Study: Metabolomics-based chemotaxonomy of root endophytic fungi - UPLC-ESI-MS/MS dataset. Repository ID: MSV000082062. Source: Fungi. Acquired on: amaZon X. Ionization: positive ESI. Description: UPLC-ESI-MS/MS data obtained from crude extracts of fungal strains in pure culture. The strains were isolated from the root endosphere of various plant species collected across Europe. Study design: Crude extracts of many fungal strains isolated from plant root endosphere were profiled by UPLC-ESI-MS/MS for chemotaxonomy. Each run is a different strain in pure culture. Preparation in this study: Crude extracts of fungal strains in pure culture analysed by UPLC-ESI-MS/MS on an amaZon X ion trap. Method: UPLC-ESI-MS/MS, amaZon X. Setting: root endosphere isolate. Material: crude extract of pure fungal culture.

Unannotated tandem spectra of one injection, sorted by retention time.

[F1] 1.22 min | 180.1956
mz <- c(116.897, 117.990, 120.139, 148.010, 150.113, 152.979, 155.989, 157.835, 160.010, 160.927, 161.894, 162.818, 163.057, 164.046, 177.966)
intensity <- c(28, 27, 35, 40, 9, 77, 8, 14, 78, 6, 3, 79, 100, 31, 20)

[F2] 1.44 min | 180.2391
mz <- c(117.115, 119.998, 123.051, 139.145, 147.929, 149.894, 153.084, 159.898, 160.903, 161.062, 163.041)
intensity <- c(12, 20, 4, 13, 16, 3, 3, 18, 8, 7, 100)

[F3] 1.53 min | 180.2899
mz <- c(120.038, 123.106, 138.046, 148.046, 151.053, 152.980, 153.156, 159.859, 163.091)
intensity <- c(18, 3, 6, 11, 9, 23, 18, 51, 100)

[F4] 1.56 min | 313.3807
mz <- c(103.087, 122.834, 123.152, 135.066, 145.178, 172.200, 208.959, 219.166, 224.960, 237.220, 247.180, 253.133, 257.250, 266.137, 268.256, 269.338, 269.787, 276.260, 277.116, 277.991, 281.022, 284.096, 294.048, 295.150, 296.237, 297.058, 297.243, 308.898)
intensity <- c(15, 14, 11, 17, 21, 58, 11, 10, 11, 12, 13, 14, 23, 11, 57, 25, 38, 11, 10, 20, 15, 30, 23, 20, 100, 11, 11, 13)

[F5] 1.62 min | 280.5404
mz <- c(120.044, 148.048, 153.084, 154.033, 180.039, 181.029, 182.067, 248.112, 249.073, 262.126, 263.220)
intensity <- c(5, 7, 11, 3, 100, 6, 12, 3, 3, 2, 3)

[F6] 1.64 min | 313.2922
mz <- c(103.067, 109.147, 117.111, 133.053, 135.152, 141.032, 156.834, 161.008, 173.209, 205.066, 209.008, 239.139, 247.184, 250.084, 253.053, 255.246, 257.217, 265.248, 266.059, 268.897, 279.156, 280.834, 284.278, 294.068, 294.930, 295.194, 296.290, 296.897)
intensity <- c(30, 65, 44, 22, 66, 26, 23, 59, 22, 25, 32, 41, 28, 27, 31, 23, 51, 40, 44, 37, 24, 25, 32, 52, 33, 61, 100, 30)

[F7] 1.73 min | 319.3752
mz <- c(161.001, 161.992, 189.941, 201.229, 211.057, 217.009, 227.082, 231.025, 235.067, 237.065, 240.198, 241.053, 247.016, 249.024, 265.046, 265.981, 266.980, 283.101, 284.099, 288.081, 290.032, 290.201, 299.155, 299.982, 300.259, 301.085, 301.737, 302.077)
intensity <- c(3, 7, 5, 3, 43, 4, 3, 9, 9, 3, 3, 5, 7, 3, 16, 3, 6, 36, 9, 8, 17, 4, 4, 4, 7, 100, 3, 17)

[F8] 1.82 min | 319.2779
mz <- c(129.051, 147.092, 161.970, 190.013, 191.951, 211.024, 212.047, 231.022, 233.050, 241.120, 247.069, 257.025, 257.984, 265.008, 283.071, 283.962, 284.215, 287.077, 288.129, 290.104, 299.057, 299.249, 300.166, 301.082, 302.077)
intensity <- c(2, 2, 9, 6, 6, 39, 7, 8, 6, 5, 5, 4, 2, 10, 27, 5, 3, 6, 3, 22, 6, 5, 8, 100, 20)

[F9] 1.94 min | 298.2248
mz <- c(153.045, 180.044, 181.032, 182.034, 262.111, 280.046, 280.899, 281.106)
intensity <- c(4, 49, 3, 4, 2, 100, 2, 5)

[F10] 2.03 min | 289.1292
mz <- c(106.084, 134.088, 156.085, 165.090, 190.046, 191.148, 195.097, 197.986, 198.184, 208.959, 211.061, 213.240, 216.053, 225.079, 230.080, 243.147, 247.022, 253.036, 259.122, 261.157, 264.804, 268.875, 269.125, 269.289, 269.996, 271.107, 272.084, 277.022)
intensity <- c(14, 13, 13, 22, 17, 24, 34, 14, 12, 7, 34, 15, 6, 12, 32, 10, 13, 48, 10, 48, 8, 9, 8, 8, 26, 100, 10, 10)

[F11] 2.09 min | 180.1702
mz <- c(120.084, 145.116, 147.959, 153.010, 158.897, 160.051, 162.146, 163.022, 164.879)
intensity <- c(10, 19, 8, 21, 8, 14, 5, 100, 17)

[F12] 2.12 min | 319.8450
mz <- c(161.994, 165.103, 190.082, 191.960, 210.981, 231.078, 249.001, 255.099, 257.009, 257.992, 260.113, 265.073, 272.112, 274.982, 276.856, 283.063, 284.093, 285.165, 288.085, 289.051, 290.125, 291.043, 295.692, 299.999, 300.233, 301.101, 302.100, 303.143)
intensity <- c(16, 8, 9, 18, 23, 11, 6, 7, 8, 7, 8, 8, 11, 10, 5, 45, 9, 12, 9, 8, 74, 6, 5, 9, 7, 100, 23, 9)

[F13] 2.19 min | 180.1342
mz <- c(120.001, 122.895, 153.054, 158.865, 160.026, 163.022, 177.148)
intensity <- c(12, 3, 29, 6, 20, 100, 4)

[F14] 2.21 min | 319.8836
mz <- c(145.146, 151.084, 161.121, 162.001, 163.044, 190.044, 192.002, 202.983, 211.061, 231.035, 244.039, 246.992, 248.982, 257.083, 265.036, 267.034, 272.062, 283.075, 284.119, 287.050, 288.095, 290.070, 291.137, 300.116, 300.296, 301.096, 302.112, 302.997)
intensity <- c(7, 8, 11, 33, 9, 14, 27, 14, 10, 30, 9, 7, 18, 10, 10, 18, 8, 36, 32, 10, 14, 95, 15, 13, 7, 100, 20, 9)

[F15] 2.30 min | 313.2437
mz <- c(103.091, 109.106, 123.114, 149.115, 167.178, 172.142, 173.084, 201.176, 209.084, 219.249, 237.247, 239.041, 251.899, 257.289, 265.291, 267.151, 269.227, 269.966, 275.146, 279.178, 282.994, 283.948, 285.100, 295.199, 296.298, 297.058, 300.053, 307.022)
intensity <- c(20, 78, 28, 21, 32, 29, 28, 58, 22, 47, 39, 23, 22, 31, 19, 29, 24, 27, 20, 28, 22, 21, 44, 58, 100, 29, 23, 37)

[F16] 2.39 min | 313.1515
mz <- c(101.022, 108.083, 109.105, 132.053, 152.897, 154.959, 165.130, 193.178, 219.225, 226.992, 227.151, 241.084, 249.865, 253.074, 255.270, 257.181, 265.964, 266.171, 266.872, 269.919, 276.837, 285.241, 287.179, 293.168, 295.204, 295.835, 296.287, 297.192)
intensity <- c(25, 28, 63, 22, 33, 40, 46, 40, 31, 43, 27, 35, 23, 57, 30, 34, 23, 40, 34, 27, 34, 38, 36, 83, 83, 40, 100, 30)

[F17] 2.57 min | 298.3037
mz <- c(153.019, 180.076, 181.061, 182.105, 263.119, 280.070, 281.063)
intensity <- c(4, 48, 6, 5, 2, 100, 10)

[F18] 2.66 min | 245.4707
mz <- c(119.083, 120.054, 126.018, 131.142, 135.135, 144.991, 150.959, 161.080, 163.022, 163.866, 166.178, 169.084, 173.012, 175.803, 185.190, 186.891, 189.036, 199.154, 202.834, 213.022, 217.116, 219.834, 224.147, 225.866, 227.012, 227.968, 228.152, 243.851)
intensity <- c(15, 62, 7, 21, 20, 9, 6, 7, 10, 9, 6, 15, 8, 13, 26, 17, 19, 44, 7, 17, 100, 8, 14, 11, 16, 8, 6, 14)

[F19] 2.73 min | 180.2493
mz <- c(117.051, 119.083, 136.085, 137.146, 148.028, 149.990, 150.959, 153.115, 159.896, 161.007, 162.208, 163.022, 163.175, 164.021, 164.211)
intensity <- c(3, 10, 8, 11, 11, 5, 10, 13, 4, 3, 7, 100, 39, 8, 21)

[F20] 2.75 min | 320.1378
mz <- c(135.995, 150.989, 161.975, 165.022, 175.084, 190.013, 191.983, 192.959, 206.991, 230.999, 249.171, 257.082, 259.092, 267.058, 272.123, 273.948, 283.058, 284.011, 287.089, 287.971, 290.125, 291.177, 293.710, 300.136, 300.325, 301.132, 302.117, 303.149)
intensity <- c(9, 12, 21, 9, 11, 12, 24, 8, 8, 18, 10, 10, 13, 35, 9, 8, 70, 12, 13, 8, 85, 15, 9, 18, 13, 100, 23, 25)

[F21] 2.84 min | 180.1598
mz <- c(117.059, 118.102, 120.025, 121.021, 123.054, 138.053, 153.106, 155.854, 157.897, 158.874, 159.021, 159.938, 160.898, 163.072, 163.990)
intensity <- c(12, 7, 25, 7, 6, 22, 20, 29, 2, 6, 5, 41, 5, 100, 6)

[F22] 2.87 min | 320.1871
mz <- c(151.130, 161.993, 174.088, 184.178, 189.993, 191.944, 207.956, 217.004, 219.072, 230.084, 231.064, 237.991, 243.115, 248.975, 257.062, 266.961, 271.834, 283.110, 283.980, 287.216, 288.156, 289.139, 290.094, 290.982, 300.183, 301.101, 302.025, 303.224)
intensity <- c(15, 31, 6, 8, 28, 30, 6, 8, 15, 8, 8, 6, 11, 7, 10, 11, 8, 62, 6, 10, 21, 13, 100, 17, 7, 97, 30, 17)

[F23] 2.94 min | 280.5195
mz <- c(120.101, 148.025, 153.092, 154.061, 180.046, 181.059, 182.034, 230.117, 245.182, 249.115, 252.128, 263.199)
intensity <- c(3, 3, 12, 2, 100, 7, 12, 2, 3, 2, 4, 2)

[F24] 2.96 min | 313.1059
mz <- c(107.136, 149.139, 151.115, 159.152, 183.976, 190.989, 192.053, 224.897, 237.228, 239.137, 243.116, 253.085, 257.150, 261.900, 274.979, 276.115, 277.006, 277.233, 283.074, 284.968, 285.873, 292.951, 293.192, 293.955, 294.200, 294.991, 295.918, 296.180)
intensity <- c(30, 32, 42, 63, 30, 28, 26, 52, 28, 27, 29, 45, 36, 30, 52, 31, 33, 32, 54, 31, 31, 52, 68, 68, 37, 100, 50, 88)

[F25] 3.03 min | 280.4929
mz <- c(120.076, 148.004, 149.982, 153.039, 154.022, 165.194, 180.048, 181.062, 182.038, 248.169, 249.110, 252.108, 262.198, 263.118)
intensity <- c(3, 5, 2, 11, 2, 2, 100, 8, 12, 2, 5, 3, 3, 6)

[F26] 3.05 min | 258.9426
mz <- c(129.053, 130.093, 131.053, 132.990, 149.178, 157.084, 160.084, 163.084, 173.093, 174.002, 179.041, 183.022, 200.866, 203.241, 207.086, 208.959, 216.083, 231.053, 233.865, 235.734, 238.916, 239.129, 239.817, 240.013, 240.954, 241.242, 245.928, 255.838)
intensity <- c(21, 100, 34, 32, 51, 34, 50, 43, 39, 96, 83, 20, 24, 28, 35, 28, 22, 25, 40, 34, 42, 22, 21, 41, 46, 67, 31, 59)

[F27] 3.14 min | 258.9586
mz <- c(106.084, 131.053, 144.053, 146.989, 160.897, 172.003, 173.045, 174.076, 176.085, 179.147, 197.959, 201.115, 212.928, 213.129, 216.896, 221.099, 223.147, 227.928, 229.803, 231.117, 234.959, 235.792, 238.892, 239.091, 241.076, 255.990, 256.991, 258.959)
intensity <- c(15, 23, 32, 27, 18, 27, 25, 100, 14, 16, 11, 11, 34, 12, 12, 32, 17, 27, 13, 31, 15, 22, 54, 17, 49, 14, 19, 12)

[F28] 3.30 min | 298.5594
mz <- c(153.084, 180.079, 181.030, 182.079, 185.985, 252.125, 279.075, 280.088, 281.101)
intensity <- c(5, 55, 6, 6, 3, 2, 4, 100, 12)

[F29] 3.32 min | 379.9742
mz <- c(136.084, 160.097, 231.138, 241.178, 247.304, 248.131, 253.084, 266.022, 268.082, 294.089, 309.232, 310.241, 315.088, 319.001, 321.833, 322.081, 323.080, 332.260, 333.127, 334.142, 350.035, 350.996, 355.963, 358.166, 360.086, 361.243, 362.139, 363.239)
intensity <- c(78, 9, 9, 12, 16, 100, 25, 16, 81, 13, 12, 14, 13, 9, 16, 20, 11, 9, 15, 48, 15, 14, 8, 9, 22, 31, 13, 39)

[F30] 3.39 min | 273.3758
mz <- c(132.107, 136.085, 144.066, 147.096, 161.934, 181.178, 182.046, 195.031, 196.022, 209.044, 216.897, 225.096, 226.960, 229.041, 230.084, 235.087, 237.073, 238.034, 243.058, 244.009, 245.185, 246.107, 250.852, 253.146, 254.157, 255.087, 256.104, 262.304)
intensity <- c(2, 3, 24, 4, 5, 4, 3, 7, 3, 12, 4, 7, 4, 2, 3, 3, 24, 3, 3, 3, 3, 3, 6, 6, 11, 100, 23, 2)

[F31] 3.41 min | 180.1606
mz <- c(120.132, 133.022, 145.022, 152.973, 155.865, 159.053, 160.027, 163.074)
intensity <- c(10, 11, 11, 6, 4, 6, 60, 100)

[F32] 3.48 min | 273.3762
mz <- c(131.147, 132.991, 143.111, 144.081, 145.065, 163.053, 167.115, 170.178, 184.991, 209.155, 212.897, 217.031, 225.147, 226.115, 227.013, 227.945, 236.093, 237.064, 241.052, 243.179, 244.115, 253.074, 253.781, 254.178, 255.100, 256.133, 260.022, 271.242)
intensity <- c(4, 3, 3, 67, 11, 3, 4, 4, 5, 8, 3, 4, 6, 3, 5, 6, 7, 16, 6, 3, 3, 7, 9, 13, 100, 27, 4, 4)

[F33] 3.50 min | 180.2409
mz <- c(109.115, 117.090, 119.113, 150.053, 150.990, 153.068, 159.053, 159.929, 161.178, 162.043, 163.036, 165.082)
intensity <- c(4, 8, 2, 9, 11, 10, 4, 21, 8, 21, 100, 3)

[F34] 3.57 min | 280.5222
mz <- c(120.013, 148.049, 150.013, 153.057, 165.014, 180.057, 181.049, 182.062, 183.070, 248.092, 249.085, 252.118, 262.082, 263.205)
intensity <- c(3, 7, 4, 10, 3, 100, 6, 12, 3, 4, 2, 4, 5, 7)

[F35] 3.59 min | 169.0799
mz <- c(121.128, 125.990, 127.053, 151.049, 152.022)
intensity <- c(92, 31, 100, 12, 36)

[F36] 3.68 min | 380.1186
mz <- c(136.059, 137.078, 248.114, 249.120, 252.091, 266.033, 268.067, 269.063, 295.200, 309.171, 319.120, 332.101, 334.129, 337.110, 360.069, 361.195, 362.100, 362.939, 363.301)
intensity <- c(67, 4, 8, 2, 2, 2, 100, 11, 3, 2, 2, 2, 5, 2, 2, 6, 4, 2, 5)

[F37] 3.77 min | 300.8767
mz <- c(181.010, 186.973, 281.048, 282.102, 283.071, 284.051)
intensity <- c(3, 3, 25, 12, 100, 3)

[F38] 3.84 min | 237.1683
mz <- c(102.063, 108.063, 114.117, 118.061, 149.124, 149.981, 175.119, 176.052, 177.040, 177.939, 193.108, 195.026, 217.087, 218.999)
intensity <- c(2, 6, 23, 100, 2, 8, 6, 18, 13, 3, 6, 21, 6, 4)

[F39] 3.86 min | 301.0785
mz <- c(180.076, 181.098, 280.133, 281.066, 282.104, 283.079, 284.084)
intensity <- c(3, 3, 3, 33, 3, 100, 14)

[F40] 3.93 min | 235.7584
mz <- c(105.053, 113.136, 114.114, 175.115, 176.098, 177.113, 189.970, 193.115, 207.092, 216.212, 217.081)
intensity <- c(4, 82, 75, 22, 100, 5, 4, 42, 3, 2, 20)

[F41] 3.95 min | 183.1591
mz <- c(121.147, 121.997, 137.115, 139.022, 139.965, 141.890, 150.016, 153.960, 157.928, 159.958, 162.931, 163.205, 163.920, 164.054, 165.083, 165.957, 166.149, 179.897)
intensity <- c(70, 14, 12, 44, 59, 77, 8, 48, 56, 11, 56, 69, 52, 9, 11, 18, 46, 100)

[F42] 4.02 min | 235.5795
mz <- c(100.048, 113.152, 114.102, 117.115, 121.116, 131.047, 135.115, 147.147, 159.076, 163.028, 172.991, 175.045, 175.179, 176.089, 185.991, 187.026, 188.240, 189.120, 193.145, 194.053, 203.943, 206.147, 207.137, 216.092, 217.075, 217.866, 218.772, 231.779)
intensity <- c(4, 76, 84, 3, 5, 5, 9, 4, 6, 6, 5, 31, 13, 100, 7, 6, 3, 7, 51, 4, 3, 5, 9, 22, 41, 3, 10, 3)

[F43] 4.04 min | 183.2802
mz <- c(120.094, 126.990, 139.058, 141.959, 145.174, 149.928, 151.116, 159.991, 163.803, 164.059, 165.044, 166.021)
intensity <- c(2, 7, 23, 100, 3, 26, 26, 50, 36, 34, 35, 21)

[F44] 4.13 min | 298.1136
mz <- c(153.104, 180.051, 182.047, 185.957, 252.166, 278.140, 279.145, 280.081)
intensity <- c(3, 59, 4, 2, 3, 3, 7, 100)

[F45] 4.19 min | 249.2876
mz <- c(113.142, 114.123, 131.145, 189.145, 190.095, 207.114, 231.118)
intensity <- c(16, 64, 50, 40, 100, 34, 16)

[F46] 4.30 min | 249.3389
mz <- c(113.130, 114.100, 121.116, 131.055, 135.115, 136.053, 142.053, 162.211, 163.022, 165.003, 185.053, 189.141, 190.068, 200.960, 201.990, 204.149, 204.897, 207.112, 211.962, 213.147, 217.953, 224.777, 226.809, 229.018, 230.000, 230.996, 231.155, 232.076)
intensity <- c(25, 70, 9, 12, 3, 9, 7, 3, 3, 4, 8, 33, 100, 4, 5, 4, 3, 43, 13, 6, 6, 4, 7, 9, 4, 23, 7, 11)

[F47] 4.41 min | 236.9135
mz <- c(118.061, 149.997, 159.019, 160.117, 175.105, 177.036, 190.148, 195.004, 217.114, 218.194, 218.910)
intensity <- c(66, 6, 100, 3, 2, 5, 4, 12, 5, 7, 3)

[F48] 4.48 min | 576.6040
mz <- c(183.179, 184.124, 211.106, 212.087, 223.277, 223.926, 251.138, 252.137, 326.137, 327.146, 348.235, 418.369, 433.202, 439.200, 440.130, 461.253, 462.213, 463.284, 516.882, 522.709, 557.069, 558.219, 561.554, 565.619)
intensity <- c(17, 3, 39, 8, 4, 3, 66, 9, 87, 14, 4, 3, 7, 11, 4, 100, 20, 3, 2, 2, 2, 10, 2, 6)

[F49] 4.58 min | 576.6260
mz <- c(178.150, 183.088, 184.143, 211.117, 223.167, 251.106, 252.102, 314.174, 324.071, 326.173, 327.157, 392.341, 433.174, 439.228, 447.113, 461.231, 462.208, 500.026, 528.813, 529.941, 539.949, 541.808, 552.703, 557.117, 557.872, 558.213, 560.141, 561.218)
intensity <- c(6, 13, 8, 45, 8, 61, 11, 6, 5, 100, 7, 6, 8, 15, 6, 82, 20, 5, 4, 5, 5, 6, 4, 7, 5, 7, 5, 6)

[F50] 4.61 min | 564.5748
mz <- c(209.204, 228.142, 309.199, 322.232, 339.025, 416.251, 434.289, 435.310, 436.277, 450.971, 493.135, 502.088, 503.224, 517.128, 519.911, 527.015, 528.202, 530.103, 532.864, 533.974, 538.772, 544.902, 545.608, 547.241, 547.897, 548.350)
intensity <- c(7, 3, 3, 22, 2, 2, 3, 48, 3, 4, 3, 2, 3, 2, 3, 4, 4, 3, 2, 3, 2, 5, 3, 52, 3, 100)

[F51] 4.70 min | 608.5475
mz <- c(177.044, 289.023, 327.165, 353.137, 418.064, 448.243, 478.056, 498.272, 499.707, 539.298, 545.619, 546.674, 547.168, 548.284, 549.205, 550.001, 553.168, 561.953, 571.678, 573.138, 574.022, 583.470, 586.551, 587.461, 589.139, 591.245, 592.234, 598.009)
intensity <- c(5, 5, 7, 5, 5, 5, 6, 5, 5, 6, 5, 5, 11, 5, 5, 7, 6, 7, 5, 13, 5, 5, 5, 5, 7, 100, 37, 5)
